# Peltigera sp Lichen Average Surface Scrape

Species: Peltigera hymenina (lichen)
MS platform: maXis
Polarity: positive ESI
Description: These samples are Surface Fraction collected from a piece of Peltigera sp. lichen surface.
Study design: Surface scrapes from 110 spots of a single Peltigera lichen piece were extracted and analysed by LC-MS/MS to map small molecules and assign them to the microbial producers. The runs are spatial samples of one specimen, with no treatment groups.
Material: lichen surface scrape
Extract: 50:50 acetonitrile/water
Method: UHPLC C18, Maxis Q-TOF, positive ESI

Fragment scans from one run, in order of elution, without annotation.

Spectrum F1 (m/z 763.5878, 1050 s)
101.9859 (37), 104.1114 (36), 164.0078 (35), 179.9408 (48), 184.0678 (42), 205.0652 (47), 217.1219 (37), 236.1415 (43), 237.1538 (75), 274.1912 (38), 276.9865 (39), 281.1838 (45), 295.9874 (39), 299.7660 (48), 303.6934 (40), 320.8271 (56), 367.1391 (36), 374.2942 (39), 393.2971 (999), 394.0630 (42), 394.3004 (329), 395.3031 (71), 421.0323 (36), 477.9882 (39), 498.3820 (71), 499.3841 (68), 500.3912 (76), 502.3901 (42), 601.8857 (36), 630.7797 (36), 700.2101 (43), 724.1429 (44), 760.6025 (106), 761.4803 (36), 761.5925 (100), 761.6283 (48)

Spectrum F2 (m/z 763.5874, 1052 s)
144.0952 (28), 158.9650 (32), 162.1097 (26), 173.0822 (28), 236.1489 (67), 238.1563 (32), 242.1722 (26), 253.0389 (35), 293.2039 (29), 310.2780 (25), 319.1580 (27), 366.0234 (27), 374.3061 (25), 393.2983 (999), 394.3020 (303), 395.3060 (50), 413.2043 (27), 438.7442 (25), 456.3691 (25), 481.3501 (25), 498.0200 (28), 498.3691 (36), 499.3953 (35), 500.3954 (26), 510.7728 (27), 516.3612 (26), 549.0931 (25), 584.9084 (34), 603.5386 (26), 627.4863 (28), 682.8354 (28), 694.5042 (32), 734.3243 (25), 760.6101 (111), 761.5992 (80), 763.5838 (27)

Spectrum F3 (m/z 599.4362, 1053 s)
112.0369 (646), 126.0931 (779), 128.9429 (838), 158.9586 (661), 165.0264 (691), 173.9890 (646), 176.1405 (661), 226.9506 (661), 228.9580 (632), 268.9761 (793), 280.8824 (867), 312.2613 (646), 341.3002 (573), 352.2485 (588), 409.2762 (705), 421.4129 (514), 425.4300 (617), 496.9313 (984), 502.3188 (750), 521.1699 (999), 524.8477 (529), 526.8467 (808), 567.5123 (544), 580.4823 (750), 585.4609 (529), 596.4439 (514), 596.8474 (676), 597.1246 (676), 597.3775 (661)

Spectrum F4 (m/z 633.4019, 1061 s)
162.9287 (378), 173.0764 (396), 198.1248 (333), 203.1798 (342), 219.2127 (495), 226.9502 (747), 240.0113 (450), 242.9340 (495), 269.0346 (477), 293.2064 (333), 299.2595 (378), 337.2965 (414), 351.7590 (315), 359.3248 (405), 362.8042 (315), 362.9249 (594), 393.3006 (351), 402.9107 (378), 423.2403 (441), 430.9152 (999), 471.1460 (396), 480.3143 (486), 481.2919 (450), 495.1578 (378), 526.8143 (522), 539.8496 (387), 599.3537 (360), 600.8506 (432), 613.4691 (324), 618.4235 (315), 618.4829 (333), 630.1896 (360), 630.9243 (495), 630.9693 (324), 631.1177 (441), 631.4484 (540)

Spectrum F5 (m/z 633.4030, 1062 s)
103.0599 (384), 158.9544 (417), 173.0789 (450), 203.0378 (450), 205.1904 (395), 226.9449 (417), 247.0898 (472), 255.0082 (472), 277.2346 (439), 283.2587 (406), 324.1184 (494), 333.8399 (417), 337.1537 (417), 337.2816 (439), 357.2751 (560), 361.2740 (494), 362.9338 (867), 391.1757 (384), 430.9146 (823), 475.3759 (505), 497.2856 (417), 516.3458 (538), 525.3486 (439), 555.7103 (406), 566.3365 (373), 575.5002 (395), 591.0211 (417), 591.6406 (439), 592.0715 (439), 599.8846 (406), 600.8502 (439), 630.4611 (604), 631.1046 (999), 631.4351 (373), 631.5190 (637)

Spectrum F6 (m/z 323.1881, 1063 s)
127.1434 (398), 138.9030 (514), 148.8109 (417), 170.0369 (359), 184.8925 (436), 192.1088 (398), 202.8396 (466), 217.1021 (398), 276.0300 (359), 279.0341 (495), 281.1726 (601), 283.2791 (524), 285.2761 (485), 302.0516 (359), 303.2981 (689), 306.1297 (349), 318.0879 (446), 321.1307 (999), 321.1893 (698), 321.2376 (427)

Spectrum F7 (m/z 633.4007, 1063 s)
69.0825 (610), 158.9660 (420), 177.1536 (420), 197.9793 (350), 203.1799 (350), 211.0914 (540), 226.9485 (360), 269.9660 (440), 271.2069 (400), 275.1973 (529), 311.6707 (489), 323.1876 (310), 331.1873 (410), 333.2042 (440), 348.2033 (350), 353.2690 (429), 359.2307 (390), 362.9301 (489), 363.1305 (440), 430.9209 (440), 455.2547 (610), 455.4161 (410), 491.0125 (360), 539.2305 (390), 544.0710 (400), 546.3529 (370), 588.4118 (300), 592.8086 (390), 599.3541 (429), 604.1143 (390), 629.5207 (370), 631.1105 (999), 631.3497 (440), 631.3869 (370), 631.4585 (280)

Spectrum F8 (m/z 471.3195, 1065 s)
107.0852 (999), 144.1069 (683), 150.0420 (771), 172.1170 (999), 173.0766 (613), 232.2222 (911), 251.1678 (701), 260.2381 (894), 268.8423 (894), 309.1775 (666), 333.9532 (649), 337.1360 (666), 341.1017 (613), 375.9745 (613), 410.2553 (649), 413.2642 (876), 427.3987 (683), 435.3314 (649), 441.0726 (841), 451.3140 (649), 468.3252 (789), 469.3058 (456)

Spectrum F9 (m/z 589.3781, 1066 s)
173.0746 (752), 192.0890 (458), 227.1660 (681), 250.8865 (587), 310.3185 (658), 311.2589 (529), 312.2640 (494), 337.1423 (505), 391.0958 (364), 422.1101 (458), 443.2602 (529), 450.8857 (599), 477.4214 (564), 524.8098 (435), 543.2576 (435), 555.3202 (576), 555.3499 (999), 555.8410 (529), 556.3385 (446), 568.0087 (482), 586.4036 (411), 587.4924 (446), 587.5522 (470)

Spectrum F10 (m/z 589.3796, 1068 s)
129.9911 (587), 162.0759 (872), 174.0804 (666), 229.1683 (603), 238.1244 (555), 256.0578 (618), 292.1878 (650), 325.1867 (618), 337.2301 (587), 337.2630 (618), 340.8215 (682), 355.0660 (714), 388.8519 (603), 438.3211 (555), 471.4432 (635), 510.3476 (698), 510.7928 (793), 543.3731 (444), 547.0171 (698), 547.2405 (983), 551.2380 (603), 553.2679 (714), 554.8608 (555), 555.8214 (603), 586.4357 (555), 587.3704 (999), 587.4227 (571), 587.5406 (920)

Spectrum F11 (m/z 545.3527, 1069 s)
107.9665 (599), 171.0013 (480), 186.8897 (530), 205.1965 (510), 223.1439 (360), 240.0980 (440), 254.2021 (390), 285.2592 (589), 303.2152 (360), 305.0201 (480), 313.0287 (350), 338.9585 (370), 430.5071 (350), 441.1982 (450), 450.0044 (370), 482.3586 (450), 485.5681 (410), 502.2968 (390), 507.3768 (999), 508.3800 (530), 508.7902 (350), 509.3246 (469), 525.3942 (320), 542.4061 (450)

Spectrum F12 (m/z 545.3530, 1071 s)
105.0680 (836), 109.1006 (763), 137.1305 (654), 141.1167 (981), 145.0928 (945), 158.9670 (690), 229.1867 (727), 246.9429 (654), 266.1986 (654), 273.1538 (818), 275.2334 (672), 300.2035 (709), 324.1938 (654), 386.1416 (818), 389.8661 (636), 430.8492 (945), 432.2922 (636), 435.1814 (654), 449.3705 (654), 457.3503 (727), 472.3303 (763), 479.3333 (636), 499.3607 (654), 500.3531 (636), 502.2603 (818), 507.3776 (945), 508.3857 (473), 511.3178 (781), 525.3829 (618), 533.3350 (727), 540.5851 (690), 542.8113 (872), 543.1132 (999), 543.3373 (727), 543.4011 (763)
